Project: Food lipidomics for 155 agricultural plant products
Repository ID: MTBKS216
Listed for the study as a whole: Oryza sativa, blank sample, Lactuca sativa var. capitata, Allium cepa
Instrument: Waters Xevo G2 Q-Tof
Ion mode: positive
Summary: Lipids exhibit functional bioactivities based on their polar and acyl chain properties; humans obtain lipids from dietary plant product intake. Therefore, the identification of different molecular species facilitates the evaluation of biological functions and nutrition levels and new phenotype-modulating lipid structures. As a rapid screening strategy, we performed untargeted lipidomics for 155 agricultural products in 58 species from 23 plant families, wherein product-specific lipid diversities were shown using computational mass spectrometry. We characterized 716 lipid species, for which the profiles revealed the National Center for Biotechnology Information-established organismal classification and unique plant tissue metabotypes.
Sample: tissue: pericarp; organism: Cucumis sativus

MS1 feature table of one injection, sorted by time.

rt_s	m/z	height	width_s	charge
596	691.513	7.7e2	4	-
596	932.871	8.9e2	3	1
596	562.541	6.4e2	3	-
596	151.118	4.8e2	2	-
596	875.854	4.8e2	3	-
597	874.850	4.6e2	3	-
597	710.456	4.5e2	1	-
597	894.870	4.4e2	1	-
597	149.023	1.1e3	5	-
597	860.831	5.2e2	5	-
597	713.508	3.8e2	2	-
597	932.856	1.1e3	2	-
597	573.498	3.9e2	2	-
597	151.121	3.8e2	2	-
597	780.552	3.6e2	1	-
597	125.103	7.6e2	2	-
597	948.890	3.6e2	2	-
597	142.126	3.6e2	4	-
597	860.782	3.5e2	2	-
598	188.959	1.1e3	17	-
598	392.288	5.3e2	3	-
598	893.527	5.2e2	3	-
598	450.358	4.2e2	5	-
598	149.938	4.1e2	2	-
598	974.910	3.8e2	6	-
598	757.735	3.5e2	2	-
599	712.496	1.3e3	4	-
599	859.808	1.1e3	4	-
599	427.376	5.6e2	7	-
599	889.828	3.6e2	4	-
599	756.733	5.1e2	4	-
599	900.830	4.5e2	3	-
599	695.465	4.2e2	3	-
599	251.183	3.6e2	4	-
599	689.498	1.1e3	1	-
599	693.451	6.3e2	4	-
599	536.433	5.1e2	2	-
599	1008.895	5.5e2	4	1
599	671.474	5.1e2	2	-
599	171.152	4.9e2	5	-
599	156.140	4.7e2	9	-
600	190.957	1.0e3	3	-
600	715.523	4.7e2	2	-
600	139.120	5.2e2	2	-
600	715.431	4.4e2	5	-
600	858.812	1.2e3	6	-
600	871.572	8.6e2	7	-
600	756.714	7.6e2	2	-
600	933.910	7.1e2	2	-
600	188.962	6.9e2	3	-
600	392.284	4.4e2	1	-
601	695.437	6.9e2	3	-
601	279.158	5.4e2	9	-
601	693.438	4.4e2	3	-
601	671.458	4.1e2	1	-
602	871.561	7.6e2	2	1
602	911.794	4.0e2	2	-
602	111.093	6.1e2	10	-
602	712.515	5.1e2	1	-
602	392.293	5.0e2	2	-
602	207.160	3.8e2	4	-
602	199.170	4.0e2	3	-
603	427.380	4.1e2	2	-
603	711.482	3.9e2	3	-
603	183.149	9.4e2	13	-
603	712.493	8.0e2	2	-
603	129.102	4.1e2	5	-
603	546.508	1.2e3	6	-
603	139.126	5.1e2	6	-
603	911.812	3.4e2	3	-
604	778.539	4.2e2	2	-
604	338.345	4.0e2	2	-
604	996.902	3.7e2	4	-
604	888.845	1.1e3	3	-
604	690.501	1.1e3	6	-
604	151.125	5.5e2	5	-
604	546.513	1.5e3	2	-
604	171.148	5.6e2	7	-
604	893.542	5.1e2	2	-
605	301.220	4.3e2	2	-
605	851.752	3.6e2	2	-
605	190.959	9.5e2	15	-
605	695.472	4.8e2	5	-
605	889.841	4.6e2	6	-
605	689.503	4.6e2	5	-
605	1153.059	3.5e2	2	-
605	427.378	6.3e2	3	-
605	547.513	3.8e2	3	-
606	887.838	9.8e2	2	-
606	142.121	5.1e2	3	-
606	1035.904	4.2e2	3	-
606	1000.910	4.7e2	2	-
606	690.510	9.2e2	3	-
606	895.547	5.9e2	3	-
606	713.493	5.3e2	3	-
606	1036.932	5.1e2	1	-
606	985.899	4.5e2	5	-
606	780.546	3.7e2	2	-
606	694.442	4.1e2	4	-
607	1034.917	7.7e2	2	-
607	920.841	4.5e2	1	-
607	984.880	3.9e2	2	-
607	197.162	3.8e2	1	-
607	712.499	1.3e3	2	-
607	888.838	5.7e2	2	-
607	167.037	3.7e2	5	-
607	536.443	3.6e2	3	-
607	137.102	4.2e2	2	-
607	958.887	6.7e2	3	-
607	142.125	5.8e2	6	-
607	1058.998	5.2e2	4	-
607	780.535	4.4e2	2	-
608	1034.936	9.6e2	2	1
608	139.122	7.6e2	3	-
608	717.435	4.9e2	1	-
608	691.503	4.6e2	3	-
608	935.685	4.2e2	1	-
608	959.887	6.6e2	3	-
608	1060.000	4.9e2	2	-
608	695.475	4.6e2	5	-
608	1075.957	4.4e2	2	-
608	392.280	5.4e2	5	-
608	156.135	4.5e2	3	-
609	710.456	8.5e2	2	-
609	714.491	6.0e2	2	-
609	984.905	5.0e2	3	-
609	125.112	4.6e2	2	-
609	689.485	4.0e2	1	-
609	756.571	3.8e2	5	-
609	170.130	1.5e3	39	-
609	167.033	4.2e2	5	-
609	756.554	4.2e2	4	1
610	714.509	7.7e2	6	-
610	713.496	5.0e2	5	-
610	693.451	4.0e2	2	-
610	894.547	3.7e2	2	1
610	695.450	9.0e2	2	-
610	155.118	7.5e2	12	-
610	926.853	3.6e2	3	-
610	142.120	3.7e2	2	-
610	156.139	3.5e2	2	-
610	872.591	5.1e2	1	-
611	183.148	7.8e2	6	1
611	199.171	4.9e2	6	-
611	129.106	3.7e2	3	-
611	151.126	6.9e2	2	-
611	129.101	4.5e2	2	-
611	301.219	5.8e2	1	-
611	392.288	5.2e2	6	-
611	279.158	4.3e2	4	-
611	758.571	4.6e2	2	-
612	149.932	1.4e3	11	-
612	671.467	4.3e2	2	-
612	690.506	1.2e3	10	1
612	712.495	1.2e3	5	-
612	794.738	5.8e2	1	-
612	695.488	3.5e2	4	-
613	894.560	4.3e2	3	-
613	199.173	5.6e2	3	-
613	909.855	4.5e2	3	-
613	717.452	4.4e2	5	-
613	171.136	3.6e2	2	-
613	199.167	5.2e2	2	-
613	338.339	3.4e2	3	-
613	165.139	4.0e2	2	-
614	758.557	4.3e2	2	-
614	1090.947	8.7e2	3	1
614	155.119	5.4e2	3	-
614	714.491	5.2e2	3	-
614	207.162	4.1e2	4	-
614	951.831	9.8e2	1	-
614	167.032	4.3e2	2	-
615	794.777	4.6e2	3	-
615	139.123	5.4e2	6	-
615	251.183	4.6e2	2	-
615	114.091	1.1e3	1	-
615	714.515	4.9e2	2	-
615	691.518	4.4e2	6	-
616	688.500	9.8e2	3	-
616	934.889	4.3e2	2	-
616	158.152	4.2e2	5	-
616	149.929	9.5e2	2	-
616	710.472	7.0e2	11	-
616	713.484	4.6e2	3	-
616	190.957	9.2e2	7	-
616	188.961	8.8e2	2	-
616	695.461	8.2e2	3	-
616	780.544	5.9e2	2	-
616	199.166	5.7e2	2	-
616	301.214	4.9e2	6	-
616	151.123	5.1e2	2	-
616	392.295	4.9e2	3	-
617	688.490	1.4e3	26	-
617	427.385	7.1e2	5	-
617	155.117	6.5e2	3	-
617	894.528	4.1e2	5	-
617	908.862	4.1e2	3	-
617	991.829	3.9e2	2	-
617	1010.897	3.9e2	3	-
617	183.152	9.2e2	3	-
617	1089.931	6.5e2	4	-
618	993.880	6.4e2	3	-
618	712.494	1.1e3	3	-
618	151.125	7.5e2	3	-
618	689.489	5.4e2	2	-
618	158.155	4.5e2	6	-
618	392.288	5.7e2	4	-
618	1050.894	4.2e2	1	-
618	137.108	4.0e2	6	-
618	979.878	4.0e2	2	-
618	1041.700	4.0e2	1	-
618	993.897	3.7e2	2	-
619	991.865	7.7e2	4	-
619	952.831	6.8e2	2	-
619	893.557	5.2e2	4	-
619	167.039	3.5e2	5	-
619	409.381	4.6e2	2	-
619	795.794	4.4e2	2	-
619	199.164	3.6e2	4	-
619	199.173	3.9e2	3	-
619	690.515	1.1e3	3	-
619	1049.920	7.3e2	2	-
619	155.125	3.6e2	3	-
620	711.483	5.5e2	1	-
620	716.520	4.1e2	2	-
620	575.502	3.9e2	3	-
620	794.773	4.1e2	2	-
620	1010.908	8.2e2	4	-
620	450.359	6.0e2	5	-
621	756.564	4.3e2	2	-
621	1048.927	4.2e2	3	-
621	758.569	3.7e2	4	-
621	934.878	4.1e2	4	-
622	536.444	4.2e2	3	-
622	129.106	6.8e2	3	-
622	114.090	4.3e2	2	-
622	691.475	3.7e2	1	-
622	715.428	3.5e2	4	-
623	691.505	4.6e2	3	-
623	293.182	3.7e2	1	-
623	139.124	9.1e2	2	-
623	872.588	5.1e2	3	-
623	183.150	8.7e2	4	-
623	714.491	7.8e2	2	-
623	171.146	5.0e2	2	-
623	693.451	9.2e2	2	1
623	114.095	6.0e2	3	-
624	1048.903	4.9e2	2	-
624	137.112	4.1e2	1	-
624	692.527	3.6e2	2	-
624	689.498	5.8e2	6	-
624	427.364	3.9e2	3	-
625	713.493	4.5e2	4	-
625	450.349	5.7e2	2	-
625	711.489	3.6e2	2	-
625	190.957	9.0e2	3	-
625	536.435	6.0e2	2	-
626	960.901	5.4e2	3	-
626	183.149	9.6e2	2	-
626	893.542	5.1e2	6	-
626	1001.935	3.5e2	2	-
626	279.155	6.3e2	1	-
626	142.125	5.6e2	2	-
626	693.443	5.1e2	3	-
626	575.505	4.4e2	3	-
627	170.127	1.4e3	4	-
627	714.505	7.0e2	4	-
627	1206.054	3.8e2	2	-
627	450.355	5.0e2	1	-
627	961.905	4.1e2	3	1
627	427.374	6.3e2	3	-
627	301.217	4.4e2	2	-
627	147.932	1.2e3	41	-
627	207.164	4.8e2	4	-
627	158.156	3.6e2	9	-
627	713.475	3.4e2	4	-
628	188.958	1.1e3	12	-
628	125.106	8.6e2	2	-
628	392.288	6.0e2	4	-
628	671.455	5.0e2	1	-
628	894.551	3.6e2	4	-
628	207.158	6.4e2	4	-
628	693.437	3.8e2	2	-
628	716.528	3.7e2	3	-
629	871.569	6.7e2	1	-
629	691.514	5.9e2	5	-
629	710.489	4.1e2	3	-
629	301.221	7.0e2	2	-
629	111.093	6.5e2	7	-
629	279.162	6.1e2	2	-
630	151.125	8.4e2	3	-
630	301.218	4.5e2	1	-
630	190.958	1.2e3	28	-
630	137.107	4.7e2	1	-
630	892.536	4.7e2	3	-
631	690.507	1.3e3	8	-
631	392.283	4.9e2	4	-
632	695.469	6.3e2	1	-
632	710.479	4.7e2	4	-
632	872.575	7.6e2	5	-
632	893.546	5.6e2	4	-
632	199.165	4.9e2	2	-
632	717.441	3.7e2	2	-
632	167.032	5.3e2	3	-
633	125.109	6.1e2	9	-
633	692.518	4.9e2	2	-
633	183.150	7.6e2	10	-
633	171.148	7.4e2	2	-
633	279.152	5.4e2	2	-
633	693.445	4.1e2	3	-
633	715.517	5.4e2	2	-
633	155.119	6.0e2	8	-
633	756.540	4.2e2	2	-
633	948.908	3.5e2	3	-
634	199.169	4.2e2	4	-
634	167.037	3.6e2	3	-
634	689.505	6.7e2	1	-
634	142.122	4.9e2	8	-
634	711.467	4.2e2	2	-
635	712.469	6.4e2	2	-
635	279.160	5.1e2	6	-
635	301.222	4.4e2	4	-
635	219.178	3.7e2	2	-
635	450.356	5.1e2	2	-
635	713.494	3.8e2	4	-
635	338.346	3.5e2	4	-
636	183.146	4.8e2	4	-
636	129.099	4.6e2	1	-
636	893.548	4.7e2	2	-
636	758.566	3.8e2	3	-
636	714.512	7.4e2	4	-
637	169.132	1.4e3	2	-
637	710.487	7.2e2	1	1
637	171.143	6.3e2	3	-
637	695.460	4.7e2	6	-
637	199.173	4.3e2	3	-
637	780.541	4.1e2	2	-
637	948.909	3.8e2	1	-
637	893.508	7.5e2	1	-
637	301.215	6.5e2	2	-
637	129.103	6.3e2	12	-
638	199.166	4.6e2	3	-
638	111.095	4.6e2	1	-
638	207.160	3.6e2	3	-
638	758.580	3.7e2	2	-
639	712.485	8.5e2	3	-
639	710.475	5.4e2	2	-
639	139.118	5.0e2	3	-
639	128.108	1.0e3	5	-
639	171.150	5.4e2	4	-
639	392.283	4.6e2	2	-
639	151.122	5.5e2	5	-
640	450.356	7.0e2	5	-
640	137.108	4.1e2	2	-
640	167.034	4.4e2	8	-
640	142.126	3.8e2	5	-
640	171.136	3.5e2	2	-
640	712.502	1.3e3	2	-
640	871.578	1.0e3	10	1
640	717.437	4.9e2	2	-
640	575.501	3.5e2	2	-
641	712.492	1.1e3	2	-
641	149.027	6.7e2	2	-
641	125.110	6.5e2	4	-
641	279.160	4.3e2	9	-
641	142.123	4.0e2	4	-
641	241.201	3.4e2	3	-
641	147.933	9.9e2	4	-
641	894.542	4.0e2	2	-
641	966.884	4.4e2	3	-
641	695.474	3.8e2	4	-
642	436.349	5.1e2	2	-
642	198.163	3.8e2	2	-
642	912.871	3.7e2	4	-
642	129.100	6.4e2	1	-
642	450.366	5.2e2	1	-
642	392.292	4.9e2	3	-
642	156.139	4.9e2	7	-
642	151.121	4.7e2	3	-
642	711.470	3.9e2	5	-
642	712.480	7.7e2	6	-
642	301.219	4.3e2	6	-
642	671.457	3.9e2	3	-
642	199.171	3.6e2	6	-
643	427.380	6.9e2	6	-
643	936.912	5.6e2	3	-
643	690.501	1.3e3	4	-
643	710.474	5.8e2	3	-
643	713.504	4.1e2	4	-
644	893.537	5.4e2	5	-
644	691.516	4.6e2	2	-
644	1216.944	3.6e2	1	-
644	301.207	5.0e2	2	-
644	171.133	3.8e2	3	-
644	158.157	3.6e2	5	-
644	392.285	5.4e2	3	-
644	207.161	4.6e2	3	-
645	188.958	1.1e3	11	-
645	149.024	1.2e3	17	-
645	111.092	8.0e2	7	-
